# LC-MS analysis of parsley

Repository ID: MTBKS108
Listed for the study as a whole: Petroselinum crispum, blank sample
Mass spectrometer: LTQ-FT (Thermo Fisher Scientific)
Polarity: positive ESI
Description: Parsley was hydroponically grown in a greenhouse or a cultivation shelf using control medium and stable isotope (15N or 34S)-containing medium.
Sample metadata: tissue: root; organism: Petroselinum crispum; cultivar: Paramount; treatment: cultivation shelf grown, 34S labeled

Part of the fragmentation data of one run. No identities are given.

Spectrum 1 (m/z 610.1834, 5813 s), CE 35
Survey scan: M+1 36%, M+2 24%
```
356.151 100
355.141 99
357.204 48
267.073 22
268.047 13
281.069 11
282.070 8
221.163 7
269.118 6
372.044 6
593.350 6
284.951 5
577.897 4
371.057 4
283.171 3
```

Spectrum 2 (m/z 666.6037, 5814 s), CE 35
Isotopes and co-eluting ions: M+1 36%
```
648.622 100
649.535 44
647.881 24
606.676 13
472.549 12
307.346 10
634.289 9
484.452 8
479.346 7
630.148 7
537.580 7
324.316 7
269.082 6
605.456 6
268.305 6
536.741 6
494.562 5
398.172 5
```

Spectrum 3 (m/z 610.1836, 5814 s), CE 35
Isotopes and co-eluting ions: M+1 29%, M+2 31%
```
355.151 100
267.006 19
281.178 10
221.086 6
371.035 5
285.018 4
```

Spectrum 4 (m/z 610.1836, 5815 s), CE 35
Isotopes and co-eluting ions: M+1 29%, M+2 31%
```
355.127 100
356.181 29
267.021 17
281.095 10
371.026 6
221.074 6
268.027 4
284.946 3
```

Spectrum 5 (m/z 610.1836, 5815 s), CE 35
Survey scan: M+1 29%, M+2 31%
```
355.189 100
356.104 91
357.116 55
267.010 19
268.065 11
221.079 9
281.062 8
282.118 8
269.129 7
371.073 6
593.503 5
372.029 3
594.623 3
283.067 3
222.169 3
```

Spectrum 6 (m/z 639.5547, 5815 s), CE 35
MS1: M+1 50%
```
389.376 100
621.567 84
407.172 56
387.365 33
620.796 32
611.734 28
371.329 25
406.410 19
369.346 16
579.525 16
583.297 10
622.500 10
603.269 9
607.394 9
405.224 8
219.071 8
205.033 8
593.496 7
```

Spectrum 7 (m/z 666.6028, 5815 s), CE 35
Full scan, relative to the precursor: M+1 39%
```
648.702 100
649.620 30
537.661 22
631.525 20
648.079 15
620.307 14
608.783 14
564.902 13
622.554 13
606.394 12
607.583 12
446.320 11
603.394 11
632.206 11
534.556 11
413.384 11
592.800 11
399.048 11
```

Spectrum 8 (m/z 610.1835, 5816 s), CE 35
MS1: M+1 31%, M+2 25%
```
355.111 100
267.034 20
281.091 10
221.153 6
371.016 4
285.012 4
```

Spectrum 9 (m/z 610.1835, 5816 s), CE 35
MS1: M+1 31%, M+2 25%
```
355.124 100
356.149 29
267.046 16
281.097 9
221.046 6
371.014 5
268.160 4
282.129 3
592.655 3
```

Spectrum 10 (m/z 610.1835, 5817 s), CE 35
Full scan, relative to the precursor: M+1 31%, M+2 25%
```
356.134 100
355.145 85
357.129 34
266.971 18
268.068 11
281.138 9
282.142 8
221.091 8
269.126 6
371.995 5
370.999 4
222.076 4
284.961 4
593.534 3
```

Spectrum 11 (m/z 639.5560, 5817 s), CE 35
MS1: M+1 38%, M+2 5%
```
621.600 100
406.981 82
620.748 40
387.284 38
388.878 19
369.318 17
607.500 17
371.214 16
611.801 14
579.558 13
406.322 11
589.288 10
205.006 10
233.122 9
551.450 8
367.179 8
447.503 8
622.649 7
```

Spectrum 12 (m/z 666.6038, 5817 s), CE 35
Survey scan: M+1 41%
```
648.806 100
649.545 57
648.138 32
605.814 17
539.836 17
311.330 15
479.091 15
607.657 15
621.619 13
606.646 12
514.477 12
484.532 11
552.581 10
442.185 10
520.488 10
604.728 10
617.524 9
458.534 9
```

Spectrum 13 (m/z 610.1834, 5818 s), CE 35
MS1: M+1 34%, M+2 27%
```
355.065 100
267.008 20
281.103 9
221.136 5
371.030 4
284.954 4
577.008 3
```

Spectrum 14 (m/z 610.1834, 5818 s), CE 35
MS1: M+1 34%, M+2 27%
```
355.118 100
356.130 28
266.992 16
281.083 11
370.951 6
221.074 6
285.024 3
268.037 3
```

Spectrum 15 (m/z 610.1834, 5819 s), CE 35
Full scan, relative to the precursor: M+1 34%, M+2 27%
```
356.103 100
355.174 99
357.065 56
267.037 22
268.031 14
281.114 10
269.139 9
282.206 9
221.131 9
593.602 8
372.049 6
283.162 4
284.923 4
371.051 4
222.136 4
```

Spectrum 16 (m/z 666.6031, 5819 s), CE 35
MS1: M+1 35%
```
648.623 100
638.627 32
649.678 20
609.539 15
490.434 15
647.847 12
443.801 12
608.110 11
371.245 9
502.414 9
472.500 9
621.582 9
634.461 9
620.298 9
622.855 8
471.430 8
497.876 8
560.195 7
```

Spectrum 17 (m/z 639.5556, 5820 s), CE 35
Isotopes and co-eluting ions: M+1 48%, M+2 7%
```
389.290 100
621.610 75
406.932 70
387.263 48
620.767 33
611.550 23
369.386 15
371.302 12
233.037 10
579.417 9
607.426 9
205.206 8
406.209 8
219.182 8
445.432 7
580.486 6
404.793 6
593.201 5
```

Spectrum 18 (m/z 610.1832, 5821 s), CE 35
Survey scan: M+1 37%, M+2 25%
```
355.124 100
267.029 17
281.092 8
221.049 5
371.077 5
```

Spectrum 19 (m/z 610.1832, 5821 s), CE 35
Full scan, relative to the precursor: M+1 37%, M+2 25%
```
355.130 100
356.124 25
267.039 15
281.124 9
371.052 5
221.058 5
268.141 4
284.986 4
```

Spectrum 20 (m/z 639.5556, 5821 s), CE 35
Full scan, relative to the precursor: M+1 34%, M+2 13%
```
389.285 100
621.551 83
406.930 59
387.126 41
620.780 20
371.393 18
205.068 16
611.564 15
622.584 11
579.356 11
607.434 9
369.173 9
219.067 6
595.610 6
405.813 5
553.446 5
603.420 5
509.456 5
```

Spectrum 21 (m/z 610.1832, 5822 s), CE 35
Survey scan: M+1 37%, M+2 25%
```
356.148 100
355.088 95
357.092 48
267.027 22
268.051 11
281.112 11
269.114 8
221.095 8
282.093 7
593.564 6
577.850 6
372.048 5
370.972 5
283.146 4
285.035 4
373.083 3
222.084 3
594.635 3
```

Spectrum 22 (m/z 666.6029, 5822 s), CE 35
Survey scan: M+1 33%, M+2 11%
```
648.536 100
626.794 26
649.800 24
623.571 21
387.887 20
501.130 20
631.618 18
608.663 17
437.349 17
311.369 17
610.888 15
336.286 15
494.445 15
394.411 14
479.393 13
524.465 13
564.363 13
536.656 12
```

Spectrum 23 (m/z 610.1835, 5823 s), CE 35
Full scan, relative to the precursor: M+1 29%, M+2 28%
```
355.086 100
267.017 18
281.035 9
221.066 6
370.946 5
285.032 3
```

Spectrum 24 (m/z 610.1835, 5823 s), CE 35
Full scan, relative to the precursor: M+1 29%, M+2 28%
```
355.111 100
356.140 29
267.012 17
281.116 10
221.128 5
371.006 5
268.068 3
285.001 3
```

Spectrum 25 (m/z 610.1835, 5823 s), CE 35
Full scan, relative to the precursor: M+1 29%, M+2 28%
```
355.128 100
356.150 94
357.151 48
267.046 18
281.065 12
268.051 9
269.061 9
221.148 7
282.094 6
372.124 6
593.476 5
284.987 5
283.154 4
371.147 4
222.025 3
579.029 3
```

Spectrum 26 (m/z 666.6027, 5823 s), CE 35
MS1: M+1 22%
```
648.659 100
647.937 47
622.589 19
568.447 16
490.512 15
631.770 14
657.310 14
382.079 14
279.299 13
538.887 12
636.240 12
580.734 12
649.527 11
548.293 11
584.839 11
617.755 10
440.435 10
537.365 9
```

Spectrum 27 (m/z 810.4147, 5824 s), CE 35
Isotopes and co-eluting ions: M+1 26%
```
792.640 100
558.476 61
612.445 57
717.463 42
500.586 38
689.600 34
735.520 26
630.574 24
791.854 22
501.531 20
748.595 20
586.588 19
483.222 16
774.565 15
671.463 15
568.639 14
540.411 14
707.563 13
```

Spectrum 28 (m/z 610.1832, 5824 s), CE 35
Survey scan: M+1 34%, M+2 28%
```
355.107 100
267.075 18
281.086 8
221.075 5
371.090 4
284.949 3
```

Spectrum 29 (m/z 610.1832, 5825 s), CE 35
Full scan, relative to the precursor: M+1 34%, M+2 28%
```
355.134 100
356.134 27
267.023 15
281.120 9
371.028 5
221.095 4
268.083 3
```

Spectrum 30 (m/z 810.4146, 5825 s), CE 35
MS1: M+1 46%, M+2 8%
```
792.542 100
558.508 50
612.515 50
717.478 46
500.484 32
689.643 31
791.776 28
501.468 25
735.538 24
748.704 19
630.477 18
562.467 17
688.986 15
774.630 15
586.512 14
540.434 13
568.673 13
671.457 13
```
